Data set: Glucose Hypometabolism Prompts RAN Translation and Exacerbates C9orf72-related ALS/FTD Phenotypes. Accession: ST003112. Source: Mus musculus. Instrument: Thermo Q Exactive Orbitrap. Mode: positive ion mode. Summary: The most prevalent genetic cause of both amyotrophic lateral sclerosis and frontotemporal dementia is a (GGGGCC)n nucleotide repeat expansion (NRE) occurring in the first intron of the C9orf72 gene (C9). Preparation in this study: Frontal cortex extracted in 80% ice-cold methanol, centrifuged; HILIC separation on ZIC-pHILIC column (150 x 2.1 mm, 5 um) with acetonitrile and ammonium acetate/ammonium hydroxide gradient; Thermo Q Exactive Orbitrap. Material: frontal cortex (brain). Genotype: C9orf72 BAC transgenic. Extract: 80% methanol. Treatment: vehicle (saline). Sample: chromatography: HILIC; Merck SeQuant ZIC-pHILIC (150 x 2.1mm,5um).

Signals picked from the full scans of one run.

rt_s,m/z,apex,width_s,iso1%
6,83.060,3.0e6,7,-
6,81.045,1.5e6,8,-
9,83.060,3.4e6,18,-
14,81.045,1.6e6,7,-
21,81.045,1.4e6,10,-
24,83.060,3.2e6,5,-
24,81.045,1.7e6,15,-
41,83.060,3.5e6,31,-
48,81.045,1.6e6,11,-
48,171.112,5.1e5,68,-
56,81.045,1.6e6,19,-
58,83.060,3.3e6,7,-
59,104.070,4.0e5,60,-
61,83.060,3.1e6,8,-
70,136.061,4.5e5,23,-
77,83.060,3.4e6,10,-
84,81.045,1.6e6,16,-
85,83.060,3.2e6,7,-
88,83.060,2.8e6,7,-
93,83.060,2.8e6,10,-
96,81.045,1.6e6,7,-
98,136.061,4.3e5,37,-
100,171.149,1.1e6,23,-
100,391.283,3.2e5,6,26
114,393.284,2.4e6,19,27
114,507.074,1.9e6,11,-
114,496.067,1.1e6,10,-
114,612.388,1.0e6,14,-
114,496.318,8.6e5,10,34
114,81.271,5.5e5,4,-
114,995.612,4.7e5,13,88
114,953.091,4.1e5,11,-
115,863.533,5.0e6,17,111
115,655.411,4.5e6,14,61
115,518.080,1.9e6,11,35
115,951.585,1.4e6,13,71
115,540.093,1.1e6,9,-
115,539.842,1.1e6,10,43
115,699.103,7.2e5,9,112
115,973.599,6.5e5,14,110
115,821.513,4.5e5,15,-
115,598.048,4.4e5,11,-
115,865.539,4.3e5,13,-
115,546.675,4.2e5,9,99
115,562.106,4.2e5,11,-
115,714.781,3.2e5,9,-
115,71.192,2.9e5,11,-
116,552.350,3.8e7,14,82
116,596.376,2.2e7,13,90
116,517.829,1.5e6,11,72
116,529.087,1.5e6,13,-
116,528.836,1.3e6,14,66
116,684.427,1.2e6,15,125
116,561.855,4.9e5,6,-
116,376.258,4.7e5,13,17
116,713.778,4.3e5,13,89
116,484.810,4.0e5,9,-
116,656.414,3.9e5,15,-
116,485.060,3.6e5,14,-
116,561.683,3.0e5,15,-
117,522.999,4.4e7,15,76
117,537.674,4.2e7,14,78
117,508.324,4.1e7,14,75
117,493.648,3.8e7,15,75
117,567.025,3.3e7,14,80
117,581.700,2.6e7,14,92
117,731.455,2.1e7,18,70
117,611.051,1.7e7,13,86
117,775.481,1.5e7,17,77
117,625.726,1.1e7,14,88
117,449.622,1.1e7,18,73
117,819.507,9.1e6,19,80
117,640.402,6.9e6,14,98
117,841.520,6.2e6,18,105
117,885.546,3.8e6,17,79
117,669.752,2.8e6,13,106
117,907.560,2.6e6,14,91
117,776.986,2.1e6,18,-
117,506.823,2.1e6,11,44
117,929.572,1.6e6,15,96
117,435.281,8.2e5,10,-
117,507.575,8.1e5,10,-
117,551.100,7.4e5,11,-
117,667.422,6.9e5,15,-
117,777.487,6.2e5,18,-
117,952.589,5.7e5,17,-
117,473.299,5.6e5,11,127
117,458.622,5.5e5,10,-
117,517.325,5.0e5,11,90
117,612.723,4.3e5,10,-
117,88.665,4.3e5,17,-
117,86.219,4.0e5,19,-
117,531.991,3.8e5,9,-
117,91.055,3.5e5,18,-
117,576.021,3.4e5,10,-
117,81.270,3.4e5,15,-
117,482.632,3.3e5,8,-
117,496.569,3.3e5,13,-
117,443.947,3.3e5,18,119
117,540.595,3.1e5,8,-
119,478.973,3.7e7,15,68
119,665.416,2.5e7,18,66
119,643.403,2.5e7,18,62
119,464.298,2.4e7,17,71
119,687.429,2.2e7,19,72
119,709.442,2.1e7,18,75
119,753.468,1.6e7,20,80
119,797.494,1.3e7,17,86
119,655.077,4.1e6,13,28
119,495.816,1.7e6,11,17
119,821.012,1.5e6,18,-
119,73.934,1.0e6,16,-
119,71.488,1.0e6,18,-
119,76.380,9.0e5,19,-
119,78.826,8.3e5,18,-
119,81.271,8.0e5,16,-
119,83.717,6.5e5,20,-
119,78.881,6.4e5,19,-
119,86.163,5.9e5,18,-
119,83.773,4.8e5,20,-
119,88.609,4.6e5,17,-
119,532.335,3.9e5,18,-
119,76.378,3.8e5,19,-
119,435.616,3.2e5,9,-
120,83.060,5.8e6,19,-
120,73.990,6.7e5,18,-
120,76.435,6.5e5,19,-
120,550.849,5.9e5,13,96
120,81.327,5.7e5,18,-
120,502.649,5.6e5,9,61
120,529.588,5.3e5,11,-
120,71.487,4.5e5,16,-
120,78.824,3.4e5,18,-
121,621.390,2.1e7,19,59
121,599.377,1.7e7,18,58
121,577.364,1.3e7,18,55
121,555.351,8.6e6,19,51
121,776.484,5.4e6,20,-
121,533.339,5.1e6,19,57
121,114.066,1.6e6,13,-
121,458.957,6.4e5,6,-
121,71.544,6.3e5,19,-
121,645.409,6.3e5,16,-
121,219.173,5.5e5,17,-
121,487.973,5.4e5,6,91
121,73.933,4.6e5,15,-
122,511.326,3.2e6,20,65
122,489.312,2.2e6,18,53
122,434.947,1.1e6,14,-
122,306.263,4.3e5,13,-
124,423.273,6.1e5,20,41
124,236.200,4.2e5,17,-
124,685.430,3.6e5,14,-
125,384.294,6.7e5,14,22
125,623.397,4.6e5,13,-
125,401.260,4.2e5,18,44
125,503.317,3.1e5,9,-
126,288.288,8.5e6,22,20
126,467.299,1.4e6,22,47
126,445.286,8.2e5,20,41
126,435.616,3.8e5,5,-
128,326.252,1.2e6,11,21
128,309.226,1.0e6,13,23
129,239.088,2.9e5,9,-
130,83.060,6.3e6,19,-
130,114.066,1.4e6,10,-
130,268.211,3.5e5,9,-
131,251.184,3.3e6,9,12
133,608.383,3.4e5,11,33
134,325.221,5.1e5,11,17
134,564.357,3.5e5,13,27
135,342.247,3.5e5,11,-
136,476.305,4.9e5,12,31
136,520.331,3.6e5,14,-
139,432.279,6.6e5,10,20
140,388.252,9.0e5,10,17
140,193.143,6.2e5,9,11
143,81.045,2.0e6,109,-
144,344.226,1.2e6,9,16
147,83.060,6.3e6,57,6
148,163.132,3.0e6,8,-
148,300.200,9.9e5,9,13
155,256.174,8.6e5,8,11
155,239.148,8.2e5,9,10
156,192.159,4.4e5,12,13
162,212.148,7.8e5,8,9
164,195.122,3.1e6,8,9
164,124.075,6.0e5,9,7
165,292.262,4.8e5,29,-
166,114.091,1.4e6,165,-
168,138.091,7.1e5,12,9
173,227.174,1.3e6,11,12
176,151.096,3.1e6,5,7
176,264.231,1.4e6,20,20
176,168.122,1.4e6,7,6
176,244.263,1.2e6,21,16
176,173.078,6.2e5,5,-
178,247.166,2.2e6,11,12
178,124.087,9.2e5,13,7
182,171.149,8.3e5,21,-
182,250.216,4.6e5,35,18
188,74.096,3.4e5,213,-
201,144.982,5.6e5,170,-
204,83.060,4.2e6,41,-
206,171.149,8.5e5,18,-
206,164.081,3.8e5,19,-
212,81.045,1.6e6,8,-
213,123.055,2.8e7,19,7
213,114.066,1.6e6,156,-
215,153.065,6.4e5,17,8
221,96.044,5.7e5,15,6
231,171.149,8.4e5,14,-
231,126.127,3.0e5,32,-
234,222.184,8.0e5,38,16
236,81.045,1.7e6,11,-
245,171.149,8.4e5,238,-
246,81.045,1.7e6,7,-
250,81.045,1.5e6,9,-
253,208.169,1.1e6,30,-
261,246.169,4.5e5,30,13
264,81.045,1.6e6,12,-
265,83.060,3.6e6,5,-
268,81.045,1.5e6,14,-
269,168.065,9.7e5,14,8
269,150.054,2.9e5,15,10
276,130.159,6.1e6,24,0
276,131.162,5.3e5,24,4
283,238.179,3.4e5,39,16
286,83.060,3.6e6,24,-
288,257.098,1.4e6,14,11
290,252.143,1.4e6,14,11
290,235.117,1.1e6,12,10
290,217.106,9.4e5,12,10
298,81.045,1.7e6,29,-
298,118.086,6.7e5,174,-
300,83.060,5.3e6,15,-
300,150.112,1.6e6,8,7
302,232.153,2.5e6,14,11
302,247.166,1.3e6,207,-
302,171.112,6.9e5,168,-
304,83.060,5.5e6,11,-
304,114.066,1.4e6,17,-
310,269.100,2.1e6,18,-
310,312.110,4.4e5,17,-
310,309.129,3.4e5,15,15
311,268.103,2.1e8,17,11
311,479.190,2.0e6,17,21
311,171.112,7.5e5,10,-
311,294.099,5.1e5,18,12
311,543.184,3.1e5,12,27
314,270.146,2.9e5,25,-
316,128.953,3.4e5,112,-
317,372.076,2.9e5,23,-
319,180.138,3.6e6,35,12
319,236.164,1.6e6,24,18
319,172.133,6.0e5,12,10
319,224.164,3.0e5,31,17
320,104.070,3.9e5,16,-
321,137.058,4.8e5,15,7
321,177.088,3.7e5,22,11
322,136.061,2.6e7,15,6
325,83.060,4.8e6,10,-
325,113.071,4.4e5,14,-
332,146.117,4.3e6,7,-
332,115.069,1.4e6,7,-
333,83.060,3.3e6,7,-
334,270.169,3.1e5,17,15
336,81.045,1.5e6,16,-
337,114.066,4.1e7,13,5
337,227.124,7.5e6,11,9
337,136.048,8.0e5,13,5
337,115.063,4.6e5,13,5
338,172.119,1.1e6,17,-
338,124.087,5.1e5,182,-
340,163.132,3.4e6,205,-
340,130.086,6.5e5,17,6
343,146.117,9.3e6,15,7
346,218.138,3.7e6,15,10
346,81.045,1.4e6,8,-
347,114.091,1.1e6,38,-
347,102.127,5.5e5,9,8
353,158.117,1.4e6,15,8
354,241.154,1.8e6,17,13
354,234.076,3.2e5,36,7
358,83.060,3.0e6,8,-
358,104.070,5.9e5,59,-
361,229.154,6.1e5,15,11
362,166.122,5.1e5,40,12
363,139.050,8.4e5,13,7
363,138.042,3.0e5,5,-
369,136.061,7.2e5,8,-
369,273.083,5.6e5,10,13
369,210.148,3.2e5,41,13
370,137.045,4.1e7,13,6
370,159.027,1.1e7,16,5
370,295.065,3.1e6,12,11
370,200.054,2.9e6,16,7
370,175.001,2.6e6,13,5
370,195.098,1.2e6,20,-
370,178.072,7.9e5,13,9
370,138.042,6.3e5,10,6
370,271.074,6.1e5,9,11
371,83.060,4.0e6,16,-
373,116.107,4.9e5,25,8
373,181.009,4.4e5,14,7
378,83.060,3.6e6,5,-
378,136.061,5.4e5,21,-
379,114.091,1.1e6,28,-
382,144.101,1.9e6,5,-
383,182.081,6.8e5,17,10
387,144.101,2.9e6,9,7
388,178.122,1.7e6,36,11
388,74.096,3.6e5,70,-
390,114.066,1.5e6,20,-
390,262.164,1.2e6,11,12
392,196.133,3.1e6,41,12
392,118.086,1.0e6,79,-
392,136.075,3.8e5,7,-
394,166.086,8.8e6,11,10
394,120.080,1.9e6,12,9
394,76.076,5.3e5,7,3
394,104.070,4.4e5,18,-
399,118.122,1.5e6,17,8
400,118.086,9.4e5,5,-
402,204.130,6.4e5,13,-
402,133.105,5.5e5,6,-
402,86.096,5.1e5,6,-
404,204.122,1.3e8,13,10
404,205.120,4.7e5,10,-
405,132.101,1.3e7,14,0
405,133.105,8.7e5,10,2
405,86.096,6.9e5,12,8
407,83.060,4.7e6,5,-
407,173.128,4.5e5,13,8
407,74.096,3.5e5,6,-
408,114.066,1.3e6,9,-
409,119.089,1.2e6,5,-
411,136.075,2.1e6,17,-
412,81.045,1.4e6,14,-
412,152.106,1.2e6,22,11
412,136.061,5.5e5,12,-
414,118.081,5.3e5,8,-
414,118.082,4.3e5,13,-
416,114.066,1.5e6,8,-
416,114.091,1.3e6,74,-
417,118.086,8.1e7,13,6
417,104.070,7.8e5,17,-
417,136.061,5.4e5,10,-
417,119.083,3.2e5,13,9
418,291.069,1.0e7,15,11
418,307.043,2.9e6,15,11
418,332.095,2.5e6,15,12
419,137.045,3.0e7,14,6
419,269.087,1.7e7,14,11
419,176.139,7.3e6,13,7
419,559.149,2.1e6,11,23
419,537.167,1.0e6,11,22
419,178.072,5.5e5,14,8
419,118.090,5.4e5,13,12
419,138.042,3.8e5,14,-
421,114.066,1.5e6,58,-
422,81.045,1.3e6,11,-
423,220.117,4.0e6,11,8
423,327.140,2.5e6,16,12
423,242.099,1.5e6,10,10
423,104.070,8.6e5,8,-
423,155.053,6.0e5,5,-
424,83.060,4.5e6,18,-
424,248.148,1.9e6,13,12
427,86.096,5.1e5,9,-
428,155.053,1.6e6,10,3
428,138.054,5.6e5,4,-
431,212.127,5.3e5,22,14
434,130.049,3.5e5,15,6
435,162.076,5.9e6,12,7
435,81.045,1.2e6,17,-
435,151.086,1.2e6,22,9
436,138.054,4.4e6,13,7
439,83.060,3.1e6,42,-
443,245.160,8.0e5,12,11
447,141.065,2.0e6,7,6
451,112.050,9.1e5,15,5
451,266.074,3.3e5,12,10
452,244.092,2.0e6,13,10
452,205.096,1.1e6,13,12
452,81.045,1.1e6,70,-
452,188.070,4.3e5,15,12
455,150.058,6.9e6,12,6
455,133.031,7.1e5,8,5
457,138.091,5.0e5,21,9
468,198.123,8.4e5,12,10
468,203.138,6.6e5,12,10
469,282.119,1.0e6,17,12
469,144.982,6.8e5,84,-
469,136.061,4.6e5,21,-
471,104.070,1.0e6,48,-
471,148.096,3.6e5,19,6
471,146.980,3.1e5,82,5
472,130.086,1.1e6,10,6
476,104.070,1.1e6,39,4
